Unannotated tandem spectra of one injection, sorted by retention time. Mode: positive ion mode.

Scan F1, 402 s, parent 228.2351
```
  83.0851/5
  87.9516/4
  88.0717/12
  95.0875/7
  102.0883/13
  109.1015/5
  116.1058/7
  120.0803/5
  130.1238/9
  144.1370/4
  145.0649/5
  148.0863/6
  168.1031/6
  172.1772/7
  184.8907/5
  185.1204/5
  228.2339/100
```

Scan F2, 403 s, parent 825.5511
```
  161.1330/6
  173.1362/4
  319.2449/15
  320.2488/6
  337.2540/43
  338.2556/9
  355.2658/100
  356.2688/28
  373.2771/28
  374.2819/8
  400.3224/6
  418.3346/9
  821.5485/40
  822.5535/42
  823.5623/14
  825.5547/4
```

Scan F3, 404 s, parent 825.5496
```
  337.2552/13
  355.2650/31
  356.2692/7
  373.2772/9
  821.5520/90
  822.5552/100
  823.5589/32
```

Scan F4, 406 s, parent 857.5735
```
  159.1177/11
  161.1339/4
  207.1406/4
  313.2178/5
  319.2461/10
  337.2555/18
  338.2592/5
  355.2655/100
  356.2694/30
  357.2722/8
  373.2759/53
  374.2798/15
  391.2887/11
  427.2866/8
  427.3202/5
  517.3164/4
  855.2089/6
```

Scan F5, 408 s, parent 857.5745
```
  159.1197/8
  313.2175/4
  319.2453/5
  320.2515/4
  337.2538/17
  355.2658/100
  356.2687/29
  357.2717/4
  373.2766/55
  374.2788/15
  375.2804/4
  391.2845/10
  427.2817/7
  446.3611/4
  517.3140/6
  855.2064/9
```

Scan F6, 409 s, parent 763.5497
```
  147.1173/5
  149.1337/9
  151.1120/5
  157.1016/8
  159.1198/15
  160.1212/8
  161.1372/6
  165.1292/6
  173.1390/5
  177.1323/4
  181.1190/5
  195.1388/8
  199.1526/8
  207.1421/7
  211.1499/5
  213.1698/7
  215.1830/5
  223.1488/4
  254.2024/4
  255.2168/5
  319.2444/11
  337.2545/33
  338.2591/10
  355.0802/4
  355.2657/100
  356.2682/31
  357.2738/8
  373.2747/30
  374.2818/7
  391.2892/15
  727.5304/5
  745.5570/7
  746.5259/4
```

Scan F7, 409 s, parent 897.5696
```
  133.1015/5
  145.1042/8
  147.1161/9
  159.1183/13
  161.1328/6
  193.1247/4
  313.2188/9
  337.2537/9
  355.2655/100
  356.2684/22
  373.2801/7
  374.2778/6
  893.5620/4
  894.5815/5
  897.5657/17
```

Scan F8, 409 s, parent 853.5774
```
  145.1029/9
  147.1193/6
  159.1189/13
  199.1528/7
  213.1674/5
  313.2197/7
  314.2256/5
  319.2463/4
  337.2517/11
  355.2641/100
  356.2690/28
  357.2729/5
  373.2786/13
  853.5836/9
```

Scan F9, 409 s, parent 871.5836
```
  159.1188/5
  255.2135/4
  313.2229/8
  319.2458/6
  337.2523/12
  338.2621/5
  355.2650/100
  356.2691/21
  357.2688/4
  373.2761/55
  374.2783/10
  391.2858/6
  392.2875/4
```

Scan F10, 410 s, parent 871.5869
```
  145.1022/4
  159.1199/9
  161.1349/5
  319.2454/9
  337.2552/28
  338.2589/5
  355.2660/100
  356.2704/32
  357.2742/5
  373.2766/62
  374.2823/20
  391.2882/14
```

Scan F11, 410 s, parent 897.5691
```
  147.1173/4
  159.1183/10
  161.1326/4
  173.1356/4
  313.2175/9
  337.2577/13
  338.2540/4
  355.2657/100
  356.2705/15
  357.2711/4
  373.2747/24
  803.5369/4
  893.5706/5
  894.5825/11
  895.5750/4
```

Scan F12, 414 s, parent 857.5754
```
  145.1029/4
  159.1172/8
  319.2444/4
  337.2556/24
  338.2570/8
  355.2657/100
  356.2697/24
  373.2781/42
  374.2776/10
  391.2893/9
  446.3645/5
  855.1981/6
```

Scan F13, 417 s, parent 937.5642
```
  803.5420/100
  804.5462/52
  805.5494/14
  933.2249/7
  934.2178/9
  935.2146/4
  937.5673/7
```

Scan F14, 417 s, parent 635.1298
```
  95.0894/4
  109.0241/3
  117.0909/3
  120.0803/4
  127.0378/3
  138.0706/4
  165.0885/4
  171.0129/4
  179.1423/4
  209.1322/3
  212.0953/5
  235.1027/4
  236.2053/3
  264.1335/4
  268.1281/3
  279.1269/4
  281.2245/4
  291.2247/5
  311.2947/7
  319.2251/7
  320.2455/3
  351.2475/3
  395.2148/4
  407.2995/3
  409.2182/4
  497.3105/4
  499.3013/4
  503.3094/6
  519.3779/4
  541.3552/4
  565.6140/4
  574.4885/4
  577.3737/3
  577.4369/3
  633.4401/5
  635.1251/100
```

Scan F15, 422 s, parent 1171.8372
```
  337.2544/10
  355.2660/80
  356.2708/21
  373.2769/100
  374.2802/22
  391.2870/34
  392.2942/10
  745.5385/5
```

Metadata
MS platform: maXis
Material: synthetic conjugated bile acid mixture (bile acids CA, CDCA, DCA, HDCA, UDCA, muricholic acids with amino acids)
Method: maXis Q-ToF LC-MS/MS
Run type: standard
Data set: Synthetic Conjugated Bile Acid Mixtures qtof
